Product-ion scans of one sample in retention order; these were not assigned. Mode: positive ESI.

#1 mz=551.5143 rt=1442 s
478.425 (999), 495.265 (591), 477.422 (184), 422.354 (153), 254.103 (144), 536.293 (141), 231.939 (139), 239.094 (130)

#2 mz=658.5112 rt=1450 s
658.509 (999), 70.971 (802), 70.968 (114), 459.280 (112), 313.276 (95), 452.421 (71), 63.980 (62)

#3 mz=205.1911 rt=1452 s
87.045 (999), 149.023 (677), 205.192 (287), 188.165 (58), 201.800 (51)

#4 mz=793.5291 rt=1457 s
85.077 (999), 131.082 (714), 652.541 (86), 608.564 (78), 158.887 (64), 367.097 (57), 228.030 (53)

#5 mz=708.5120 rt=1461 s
708.513 (999), 663.454 (313), 71.074 (163), 71.079 (27), 621.634 (22), 155.174 (20), 626.750 (20), 267.153 (17), 240.196 (17), 142.047 (16), 130.964 (16), 62.083 (14)

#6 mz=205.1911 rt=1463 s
87.045 (999), 149.024 (562), 205.192 (271), 57.071 (98)

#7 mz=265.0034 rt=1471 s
265.004 (999), 256.003 (555), 241.987 (103), 223.978 (60), 199.145 (50), 229.804 (49)

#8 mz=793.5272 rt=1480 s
85.077 (999), 131.082 (870), 652.535 (200), 608.559 (108), 477.466 (82), 316.266 (66), 735.820 (63), 227.032 (61), 393.405 (60), 359.276 (59), 245.856 (59)

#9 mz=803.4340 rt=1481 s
767.457 (999), 803.430 (149), 259.734 (69), 171.859 (63), 69.046 (57)

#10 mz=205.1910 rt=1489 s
87.045 (999), 149.024 (738), 71.897 (350), 205.192 (345), 95.090 (66), 62.968 (53)

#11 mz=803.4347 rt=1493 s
767.457 (999), 803.425 (121), 785.706 (85), 438.962 (71), 723.478 (71), 688.655 (64), 97.088 (61), 362.870 (61), 306.727 (56), 57.045 (48)

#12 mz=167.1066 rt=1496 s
82.990 (999), 149.024 (145), 107.086 (38), 107.904 (37)

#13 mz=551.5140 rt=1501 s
478.421 (999), 477.418 (537), 495.269 (267), 462.446 (146), 250.306 (140), 324.162 (138), 71.936 (137), 312.665 (130), 73.944 (105)

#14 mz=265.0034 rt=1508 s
265.003 (999), 256.003 (625), 241.988 (304), 73.007 (81), 73.011 (56), 163.131 (51)

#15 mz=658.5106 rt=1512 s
658.510 (999), 72.881 (275), 459.278 (112), 313.278 (111), 566.362 (74), 353.372 (73), 198.780 (72), 301.791 (71), 65.885 (59)

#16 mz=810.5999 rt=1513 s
810.593 (999), 71.065 (641), 71.061 (164), 723.580 (94), 528.964 (72), 453.548 (69), 324.222 (65), 95.861 (54)

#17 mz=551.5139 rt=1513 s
478.427 (999), 495.265 (588), 477.425 (346), 527.513 (213), 422.361 (209), 384.663 (182), 268.978 (159), 87.926 (149), 114.967 (141)

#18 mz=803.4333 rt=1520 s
767.457 (999), 70.946 (709), 803.428 (242), 70.951 (122), 723.607 (78), 377.916 (62), 201.003 (56)

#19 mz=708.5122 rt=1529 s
708.512 (999), 663.453 (306), 261.713 (15), 521.610 (14), 118.064 (13), 227.241 (13), 117.003 (12), 99.873 (11)

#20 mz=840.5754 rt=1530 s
655.565 (999), 840.566 (614), 407.791 (44), 139.856 (38)

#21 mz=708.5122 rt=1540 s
708.512 (999), 663.454 (319), 338.037 (16), 440.202 (15), 56.076 (14)

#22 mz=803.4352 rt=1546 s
767.456 (999), 803.442 (179), 767.329 (101), 538.891 (86), 578.777 (71), 193.237 (58), 116.015 (57), 79.081 (51)

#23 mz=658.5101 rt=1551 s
658.511 (999), 70.954 (540), 70.959 (127), 459.279 (66), 537.190 (62), 354.205 (60), 314.314 (54), 459.180 (54), 133.145 (47), 78.930 (45)

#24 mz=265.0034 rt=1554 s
265.004 (999), 256.004 (570), 241.988 (223), 111.959 (67), 92.023 (66), 63.044 (49)

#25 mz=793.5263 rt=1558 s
85.077 (999), 131.082 (895), 652.541 (114), 606.831 (82), 211.051 (61), 249.053 (57)

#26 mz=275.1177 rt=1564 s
215.085 (999), 174.034 (757), 136.129 (454), 54.908 (437)

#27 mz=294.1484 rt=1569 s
70.946 (999), 171.139 (142), 70.942 (129), 174.034 (76), 232.977 (62)

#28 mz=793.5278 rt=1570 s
85.077 (999), 131.082 (761), 723.590 (111), 652.530 (96), 326.087 (64), 161.011 (58), 273.222 (57), 133.065 (56)

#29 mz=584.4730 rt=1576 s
584.479 (999), 371.228 (256), 73.077 (118), 565.158 (69), 293.215 (62), 313.147 (60), 181.885 (57), 151.885 (57), 237.059 (56), 125.125 (52), 109.025 (51)

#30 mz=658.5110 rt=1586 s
658.510 (999), 459.281 (124), 353.820 (76), 313.783 (62), 56.967 (57), 70.971 (57), 147.100 (54)

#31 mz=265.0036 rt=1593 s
265.003 (999), 256.003 (494), 241.988 (111), 55.065 (47), 124.921 (45), 177.228 (45), 194.153 (44), 108.142 (43)

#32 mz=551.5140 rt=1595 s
478.419 (999), 534.197 (182), 495.263 (182), 96.860 (161), 412.154 (155), 119.026 (143), 166.815 (132)

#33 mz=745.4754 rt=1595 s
745.475 (999), 723.496 (31), 243.216 (20), 327.905 (18), 215.932 (17), 63.928 (16), 105.992 (15)

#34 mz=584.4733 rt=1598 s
584.479 (999), 70.948 (753), 371.228 (223), 77.925 (41), 96.961 (40)

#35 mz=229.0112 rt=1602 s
229.011 (999), 71.148 (380), 71.153 (351), 96.719 (116), 206.583 (76), 100.223 (69), 109.536 (64), 53.669 (61), 123.818 (59), 62.213 (58), 120.497 (53)

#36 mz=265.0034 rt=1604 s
265.004 (999), 256.002 (496), 241.989 (133), 215.200 (58)

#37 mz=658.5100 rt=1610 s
658.506 (999), 459.282 (89), 353.165 (66), 52.039 (62), 81.021 (59), 79.026 (56), 125.861 (52)

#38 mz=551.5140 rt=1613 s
478.423 (999), 417.342 (194)

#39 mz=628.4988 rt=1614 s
628.503 (999), 371.101 (143), 227.275 (70), 428.268 (66), 424.842 (66), 251.819 (63), 78.918 (60), 148.002 (59), 407.860 (57)

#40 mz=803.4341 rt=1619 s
767.457 (999), 803.434 (136), 73.095 (128), 462.686 (73), 295.912 (73), 384.761 (69), 566.811 (67), 277.867 (65), 650.987 (57), 76.885 (48)

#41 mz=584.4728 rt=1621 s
584.477 (999), 371.229 (186), 74.035 (48), 376.055 (46), 183.872 (43), 232.237 (41), 68.907 (39), 173.186 (39), 118.879 (36), 74.938 (36), 75.032 (34)

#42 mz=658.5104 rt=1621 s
658.509 (999), 71.892 (128), 71.888 (124), 376.448 (75), 342.830 (66), 339.050 (60), 160.206 (60), 62.973 (59), 88.867 (57)

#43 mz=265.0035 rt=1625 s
265.004 (999), 256.003 (442), 241.989 (209), 223.976 (66), 228.105 (49), 80.948 (46)

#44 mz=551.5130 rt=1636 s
478.426 (999), 495.264 (356), 422.361 (240), 317.196 (202), 239.095 (196), 448.655 (191), 314.943 (187), 477.418 (184), 195.214 (166), 191.828 (158), 89.047 (151), 93.044 (151)

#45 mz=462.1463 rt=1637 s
445.121 (999), 429.090 (170), 462.147 (34), 386.177 (32), 238.025 (27), 209.883 (26), 84.121 (25)

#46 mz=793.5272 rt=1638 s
85.077 (999), 131.081 (618), 652.539 (124), 419.492 (79), 103.090 (73), 365.416 (69), 303.959 (68), 119.933 (54)

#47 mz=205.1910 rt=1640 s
87.045 (999), 149.023 (494), 205.192 (335), 188.165 (83), 57.071 (76)

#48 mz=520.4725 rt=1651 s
195.066 (999), 269.139 (651), 504.115 (575), 177.055 (468), 144.004 (445), 164.982 (433), 197.181 (425), 293.195 (425), 65.885 (422), 163.034 (412), 180.778 (411)

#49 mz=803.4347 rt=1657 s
71.003 (999), 767.458 (920), 803.430 (164), 71.000 (152), 467.450 (117), 723.684 (102), 271.176 (80), 395.302 (79)

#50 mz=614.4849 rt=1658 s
614.483 (999), 579.533 (151), 415.253 (120), 313.275 (46), 336.323 (44), 502.069 (40), 296.115 (40), 190.072 (38), 62.027 (28)

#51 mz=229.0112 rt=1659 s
229.011 (999), 71.711 (439), 129.147 (80), 62.839 (60), 105.700 (59), 52.685 (54), 62.835 (53)

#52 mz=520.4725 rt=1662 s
177.055 (999), 410.829 (594), 371.923 (573), 125.115 (537)

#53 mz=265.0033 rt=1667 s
265.004 (999), 256.003 (620), 241.988 (58), 237.992 (41), 80.949 (40), 170.927 (38), 261.113 (36)

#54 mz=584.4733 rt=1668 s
584.475 (999), 371.228 (109), 567.447 (85), 301.104 (69), 207.928 (61), 120.876 (59)

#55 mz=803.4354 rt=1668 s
767.457 (999), 803.433 (118), 723.747 (107), 714.805 (71)

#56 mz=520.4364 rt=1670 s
520.435 (999), 269.139 (93), 177.055 (88), 486.047 (66), 213.078 (60), 140.085 (53)

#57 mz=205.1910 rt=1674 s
87.045 (999), 149.023 (602), 205.191 (93), 57.071 (76), 129.877 (53)

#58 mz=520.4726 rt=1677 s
71.967 (999), 503.310 (315), 177.055 (229), 190.971 (219), 269.139 (208), 192.075 (155), 108.111 (153), 94.108 (149)

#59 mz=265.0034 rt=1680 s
265.004 (999), 256.004 (662), 241.989 (120), 80.949 (51), 254.985 (32), 249.943 (27), 108.089 (26), 96.882 (22)

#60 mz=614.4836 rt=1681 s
614.487 (999), 415.250 (84), 259.770 (44), 241.213 (40), 246.136 (39)

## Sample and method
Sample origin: Mus musculus
MS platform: Q Exactive
Genotype: wild type
Extract: chloroform lipid extract, 3x diluted
Material: whole brain
Study: MetaboLights MTBLS378 - GNPS FDR-controlled metabolite annotation for high-resolution imaging mass spectrometry imaging MS (LC-MS assay)
Tags: GNPS Metabolomics MetaboLights
